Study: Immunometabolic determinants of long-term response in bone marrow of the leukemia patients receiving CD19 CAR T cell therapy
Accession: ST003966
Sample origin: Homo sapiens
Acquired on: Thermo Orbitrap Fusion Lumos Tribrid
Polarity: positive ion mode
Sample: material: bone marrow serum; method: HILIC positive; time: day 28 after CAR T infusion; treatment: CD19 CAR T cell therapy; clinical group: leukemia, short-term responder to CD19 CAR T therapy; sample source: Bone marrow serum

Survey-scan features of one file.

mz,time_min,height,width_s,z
266.1387,5.54,2.5e5,15,-
115.0866,5.54,2.5e5,6,-
339.2893,5.55,1.6e6,2,-
599.5032,5.55,1.5e6,2,1
388.3056,5.55,8.8e5,2,-
156.1131,5.55,8.3e5,9,-
97.0760,5.55,5.6e5,16,-
202.1801,5.55,5.1e5,15,-
239.1489,5.55,3.8e5,23,-
228.0197,5.55,3.1e5,21,-
118.0651,5.55,2.9e5,9,-
285.0944,5.55,2.5e5,15,-
352.3057,5.55,2.0e5,23,-
256.2998,5.55,1.9e5,15,-
83.0603,5.56,1.0e6,2,-
130.0651,5.56,9.6e5,3,-
386.2901,5.56,9.2e5,2,1
532.2512,5.56,7.4e5,15,-
601.5182,5.56,5.6e5,2,1
88.0505,5.56,3.0e5,11,-
604.5381,5.56,2.8e5,2,-
229.0038,5.56,2.1e5,15,-
585.2704,5.57,1.3e6,4,1
577.5181,5.57,5.5e5,4,1
357.0863,5.57,3.8e5,4,-
116.1070,5.57,2.7e5,11,-
330.2275,5.57,2.4e5,4,-
218.0925,5.57,2.1e5,15,-
313.2738,5.58,1.3e6,2,-
575.5031,5.58,7.2e5,2,1
105.0658,5.58,6.4e5,8,-
101.1073,5.58,5.7e5,8,-
436.2824,5.58,5.7e5,2,-
510.3186,5.58,3.9e5,2,-
400.2540,5.58,3.7e5,9,-
444.3796,5.58,3.5e5,14,-
197.1284,5.58,2.3e5,15,-
462.2610,5.58,2.2e5,2,-
384.2742,5.58,2.0e5,3,-
125.1073,5.59,1.1e6,9,-
549.4869,5.59,4.6e5,2,-
271.0925,5.59,4.0e5,6,-
444.2802,5.59,2.9e5,8,-
317.1573,5.59,2.5e5,8,-
83.0604,5.60,1.0e6,7,-
87.0553,5.60,3.6e5,11,-
121.0648,5.60,3.0e5,5,-
474.2591,5.60,2.7e5,2,-
218.0482,5.61,1.6e6,4,1
252.0197,5.61,8.8e5,20,-
114.0662,5.61,6.0e5,7,-
538.3498,5.61,4.5e5,4,1
87.0917,5.61,2.4e5,13,-
266.1657,5.61,1.8e5,14,-
210.9931,5.62,4.3e5,20,-
279.0934,5.62,3.8e5,9,-
484.3031,5.62,2.1e5,6,-
126.0662,5.62,1.8e5,8,-
172.0869,5.62,1.8e5,4,-
360.2744,5.63,7.6e5,2,1
332.2432,5.63,4.4e5,5,1
377.1664,5.63,4.1e5,17,-
426.2617,5.63,3.8e5,3,-
241.2038,5.63,2.8e5,2,-
175.0866,5.63,2.4e5,12,-
165.1134,5.63,2.4e5,16,-
445.1774,5.63,2.4e5,15,1
478.1969,5.63,2.3e5,10,1
536.3342,5.63,2.0e5,2,-
158.0124,5.63,1.8e5,21,-
120.0655,5.64,5.5e5,14,-
118.0862,5.64,4.6e5,13,-
459.2503,5.64,3.3e5,2,-
202.2165,5.64,3.2e5,25,-
182.1652,5.64,2.8e5,7,-
267.2067,5.64,2.8e5,14,-
488.3062,5.64,2.1e5,7,-
490.2796,5.64,1.8e5,12,-
534.3163,5.65,8.8e5,4,1
312.2171,5.65,7.1e5,2,-
170.1288,5.65,6.9e5,13,1
152.0473,5.65,3.1e5,15,-
358.2586,5.65,2.9e5,3,-
119.1259,5.65,2.0e5,20,-
299.1392,5.65,2.0e5,7,-
583.2543,5.66,1.5e6,4,1
581.2388,5.66,2.7e5,4,-
582.2447,5.66,1.9e5,4,-
308.1856,5.67,3.4e5,3,-
395.0526,5.67,2.5e5,5,1
417.2402,5.67,2.3e5,3,-
451.1794,5.67,5.5e5,4,1
135.0301,5.67,2.0e5,5,-
153.0407,5.68,7.5e5,5,1
264.0494,5.68,6.7e5,5,-
227.0906,5.68,4.8e5,5,-
355.1472,5.68,4.0e5,5,-
257.0993,5.68,1.8e5,5,-
124.0869,5.69,1.6e6,10,1
473.1613,5.69,6.0e5,5,1
